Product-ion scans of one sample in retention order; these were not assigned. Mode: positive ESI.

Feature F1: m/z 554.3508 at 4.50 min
strong (>30%): 217.0181 394.2997 436.3105
medium (5-30%): 360.3246 376.2907 392.2834 554.3516
weak (<5%): 374.2740

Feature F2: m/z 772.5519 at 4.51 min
strong (>30%): 338.3428 772.5478
medium (5-30%): 184.0730 303.3047 321.3154 675.6757

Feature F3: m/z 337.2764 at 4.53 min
strong (>30%): 303.3039 337.2739
medium (5-30%): 59.0668 143.1481 149.1312 163.1491 202.1123 208.0924 279.0902
weak (<5%): 81.0715 135.1206 174.9205 177.1608 191.1786 192.9331 205.1952

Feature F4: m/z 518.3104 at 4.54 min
strong (>30%): 338.3413 360.3254
medium (5-30%): 180.9790 303.3067 321.3130 344.3500 383.3296 396.3821 396.3985 518.3093
weak (<5%): 149.0236 202.0478 221.2356 321.3380 337.2817

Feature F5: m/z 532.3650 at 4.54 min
strong (>30%): 195.0361 338.3435
medium (5-30%): 321.3151 360.3242 383.3319 518.3157
weak (<5%): 116.9687 180.9796 198.9863 303.3016 303.3134 383.4023 396.3983 518.2792 518.4432 532.3620

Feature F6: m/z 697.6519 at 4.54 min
strong (>30%): 195.0354 338.3430 360.3247
medium (5-30%): 303.3015 321.3138 518.3160 518.3307 532.3621
weak (<5%): 338.3226 383.3389 383.4107 396.3969 532.3958 532.4446

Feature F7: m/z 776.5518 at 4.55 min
strong (>30%): 360.3255 758.5566 776.5588
medium (5-30%): 184.0721 195.0353 338.3434 518.3141 617.5165
weak (<5%): 185.0750 277.2234 321.3136 341.3042 383.2809 385.2754 396.3916 439.2762 439.2946 495.4079 532.3722 535.4337 599.5082 617.5461 635.5161 635.5422 658.4319 658.4627 697.6605 740.5172 740.5374 774.1042

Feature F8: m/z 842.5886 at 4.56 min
strong (>30%): 780.5585 798.5650 842.5924
medium (5-30%): 184.0731 824.5844

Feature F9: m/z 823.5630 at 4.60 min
strong (>30%): 823.5661
medium (5-30%): 184.0724 805.5569
weak (<5%): 185.0754 664.5016 682.5099 820.9556

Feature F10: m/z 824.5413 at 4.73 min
strong (>30%): 665.5153 806.5641
medium (5-30%): 184.0728 341.3047 383.3167 460.3663 585.4524 625.4836 647.5009 683.5250 748.4937 788.5270
weak (<5%): 599.4643 630.1762 708.4681 765.4854 821.9471

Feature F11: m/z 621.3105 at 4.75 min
strong (>30%): 621.3107
medium (5-30%): 223.0511 279.1145 335.1772 427.0110 445.0214 453.1247 509.1835 565.2504 603.0308
weak (<5%): 146.8732 213.1627 215.1426 232.9864 241.0610 241.1962 243.1701 250.9919 269.0045 271.2049 324.9076 342.9172 360.9284 377.0930 384.9594 397.0614 433.1559 459.0399 487.0690 526.2158 543.9150 556.2701 560.9490 586.3313

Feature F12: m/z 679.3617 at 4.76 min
strong (>30%): 621.3085 679.3636
medium (5-30%): 59.0634 445.0209 509.1852 565.2485 603.0310 621.0399
weak (<5%): 184.0736 223.0525 271.2049 335.1784 342.9210 427.0117 433.1542 453.1211 619.1848 621.4418 621.4750

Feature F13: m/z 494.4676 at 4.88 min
strong (>30%): 415.3568
medium (5-30%): 59.0629 151.0751 191.1089 195.0354 219.0569 415.2107 494.4728
weak (<5%): 149.0958 163.0735 177.0897 205.1212 233.1504 270.0112 330.9380 395.0711 415.3026

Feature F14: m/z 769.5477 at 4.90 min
strong (>30%): 750.5515 751.5573 762.5125
medium (5-30%): 184.0733 399.2543 410.2685 415.3561 494.4664 507.3806 573.4812 573.5067 586.4351 621.4936 625.5240 626.5340 627.5253 628.4917 628.5375 644.5401 654.4814 704.4575 722.5177 722.5707 723.5509 751.5941 762.5459 762.6008
weak (<5%): 161.1287 279.2648 339.3023 475.4288 575.4916 597.5410 598.5608 609.5043 643.5374

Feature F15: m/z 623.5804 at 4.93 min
strong (>30%): 445.3690 623.5830
medium (5-30%): 59.0627 286.2493 385.3467 399.3636 403.3572 417.3741 427.3577 445.3274 547.5211
weak (<5%): 193.1237 227.2111 235.1720 305.2467 337.2759 347.2604 361.3125 371.0533 389.3062 427.3857

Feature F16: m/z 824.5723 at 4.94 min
strong (>30%): 824.5767
medium (5-30%): 184.0731 806.5691
weak (<5%): 185.0769 286.2480 341.3037 445.3671 505.3870 545.4249 547.5280 599.5034 623.3784 623.5049 623.5804 647.5016 665.5170 668.4304 669.4814 683.5292 765.4962 788.5240 821.9578

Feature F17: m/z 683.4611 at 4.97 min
strong (>30%): 423.3467 683.4668
medium (5-30%): 59.0634 177.0910 279.1959 321.2426 373.3133 391.3235 409.3244
weak (<5%): 151.0739 165.0889 187.1076 191.1066 195.0330 211.1425 215.1421 237.1438 247.1652 251.1667 265.1836 275.2046 289.2157 293.2111 303.2374 307.2287 317.2541 355.2982 365.1976 405.3356 405.3549 409.2561 409.3636 409.4050 423.3836 423.4284 623.0434

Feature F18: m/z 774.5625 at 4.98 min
strong (>30%): 774.5661
medium (5-30%): 184.0728 758.5701
weak (<5%): 683.4626 756.5524 772.1207

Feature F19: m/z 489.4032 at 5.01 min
strong (>30%): 445.3686 463.3807 489.4050
medium (5-30%): 59.0632 177.0907 195.0348 237.0844 294.9964 399.3665 403.3588 417.3769 427.3553 428.3654 431.3530 463.2545 463.3314
weak (<5%): 165.0565 165.0900 167.0684 193.0883 337.3513 385.3473 389.3021 447.0080 447.0349 463.3005 472.3464

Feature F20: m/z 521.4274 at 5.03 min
strong (>30%): 59.0632 445.3713 463.3760 489.4039 521.4283
medium (5-30%): 165.0896 195.0347 237.0827 294.9932 403.3645 417.3691 427.3533 428.3623 429.3725 431.3530 445.4022 461.2904 461.4367 463.2024 463.4094 472.3461 489.2913 489.3640 489.4731 503.4627 504.3184
weak (<5%): 167.0709 295.1440 385.3558 445.0269 447.0123 463.3189 488.9726 489.2200 489.3071 489.5011

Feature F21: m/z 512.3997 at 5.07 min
strong (>30%): 485.3612
medium (5-30%): 407.3514 435.3434 445.0235 495.3784 512.4056
weak (<5%): 269.0046 327.2020 375.3253 379.3539 391.3554 409.9880 417.3401 421.3737 449.3599

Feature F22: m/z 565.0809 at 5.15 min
strong (>30%): 371.0547
medium (5-30%): 195.0356 310.9966 329.0076 565.0836
weak (<5%): 268.9491 353.0427

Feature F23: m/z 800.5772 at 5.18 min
strong (>30%): 778.5417 800.5822
medium (5-30%): 184.0730
weak (<5%): 617.4576 728.5251 741.4467 752.5235 782.5605

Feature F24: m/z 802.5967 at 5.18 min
strong (>30%): 184.0728 800.5817
medium (5-30%): 778.5406 784.5860
weak (<5%): 782.5709

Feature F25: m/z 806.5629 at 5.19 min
strong (>30%): 802.5500 806.5579
medium (5-30%): 184.0730 665.5122 784.5882 788.5598 800.5821
weak (<5%): 778.5316

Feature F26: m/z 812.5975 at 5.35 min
strong (>30%): 575.5038 627.5259 754.5400 760.5818
medium (5-30%): 184.0726 618.1849 625.5213 626.5239 671.4944
weak (<5%): 617.1780 618.0067 619.4770 623.5044 794.5728

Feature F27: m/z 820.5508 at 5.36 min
strong (>30%): 812.5422 820.5508
medium (5-30%): 184.0732 618.1849 625.5214 627.5269 671.4932 754.5378 760.5778 761.4716 812.2115
weak (<5%): 339.2891 575.5016 617.1835 618.0045 623.5067 626.5221 637.4805 760.5173 777.4300 817.9435

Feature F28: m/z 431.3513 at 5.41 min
strong (>30%): 167.0694 195.0350 237.0822
medium (5-30%): 151.0744 164.1134 165.0538 165.0899 166.0938 167.0968 177.0897 207.0993 403.3583 413.3534
weak (<5%): 116.9671 137.0584 149.0963 160.1238 161.0611 163.1107 165.1182 175.1148 179.1036 189.0903 189.1251 191.1068 192.1089 193.0852 193.1096 203.1063 217.1220 220.1444 221.1166 249.1543 263.1891 305.2405 347.2695

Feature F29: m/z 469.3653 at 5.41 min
strong (>30%): 431.3681 469.3650
medium (5-30%): 195.0368 237.0838
weak (<5%): 165.0904 166.0944 167.0723 413.3533

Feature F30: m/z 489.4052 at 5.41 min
strong (>30%): 469.3647 489.4044
medium (5-30%): 59.0629 431.3651
weak (<5%): 195.0377 237.0811

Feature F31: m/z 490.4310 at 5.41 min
strong (>30%): 469.3643
medium (5-30%): 59.0627 431.3507 431.3810
weak (<5%): 165.0895 237.0869 467.8819

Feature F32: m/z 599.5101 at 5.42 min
strong (>30%): 469.3654 489.4037
medium (5-30%): 165.0906 313.2776 431.3477 431.3806 490.4095 490.4401
weak (<5%): 403.3416 429.3885 471.1260

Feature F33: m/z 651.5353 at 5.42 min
strong (>30%): 469.3654 489.4048 599.5054 651.5321
medium (5-30%): 313.2850 431.3501 431.3818 490.4078
weak (<5%): 165.0933 203.1790 237.0825 239.2351 432.3493 490.4449 599.3749

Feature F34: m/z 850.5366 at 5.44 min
strong (>30%): 616.1782 625.5197 810.5496 850.5358
medium (5-30%): 184.0733 667.4686 669.4886 791.4609 804.5565 810.2106
weak (<5%): 339.2913 557.1641 627.4938 792.5577 832.5841

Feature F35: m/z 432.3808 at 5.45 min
strong (>30%): 165.0906 429.3741
medium (5-30%): 149.0958 163.1109 177.0910 191.1057 205.1221 401.3459 432.3806
weak (<5%): 137.0948 159.1171 173.0971 173.1331 175.1121 177.1285 187.1099 195.0360 201.1299 203.1072 219.1371 233.1531 237.0796 238.0843 261.1830 303.2320 411.3623 414.3512

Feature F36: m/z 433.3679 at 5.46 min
strong (>30%): 429.3739
medium (5-30%): 165.0916 191.1046 195.0345 237.0837 238.0851 433.3708
weak (<5%): 149.1345 151.0947 163.1100 166.0948 167.0714 167.0983 177.0921 187.1547 190.0969 196.0447 201.1294 205.1219 239.0029 289.2218 307.3007 317.2479 345.2715 401.3439 411.3568

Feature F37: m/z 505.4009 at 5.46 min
strong (>30%): 59.0626 429.3719 447.3507 447.3813
medium (5-30%): 149.0219 165.0931 195.0385 205.1200 238.9991 253.0880 289.1808 429.3982 432.3565 432.3870 433.3623 433.3837 505.3938
weak (<5%): 167.0675 196.0405 203.1094 209.0782 238.0832 307.1979 307.3055 405.3786 411.3642 427.3498 505.4074

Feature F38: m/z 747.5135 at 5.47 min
strong (>30%): 704.5237
medium (5-30%): 184.0724 575.5037 726.5031
weak (<5%): 429.3752 505.3815 689.5590 704.5936

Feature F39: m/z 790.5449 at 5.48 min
strong (>30%): 184.0731 780.5560
medium (5-30%): 601.5215 790.5403
weak (<5%): 649.5160

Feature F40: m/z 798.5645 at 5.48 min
strong (>30%): 184.0721 601.5189 780.5546 790.5373 798.5636
medium (5-30%): 649.5220
weak (<5%): 528.3060 613.5210 626.5269 773.5312 790.4766

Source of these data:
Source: Rattus norvegicus
Preparation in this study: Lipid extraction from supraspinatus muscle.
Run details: health: rotator cuff tear; setting: right shoulder; time: 0 days after surgery; material: supraspinatus muscle
Project: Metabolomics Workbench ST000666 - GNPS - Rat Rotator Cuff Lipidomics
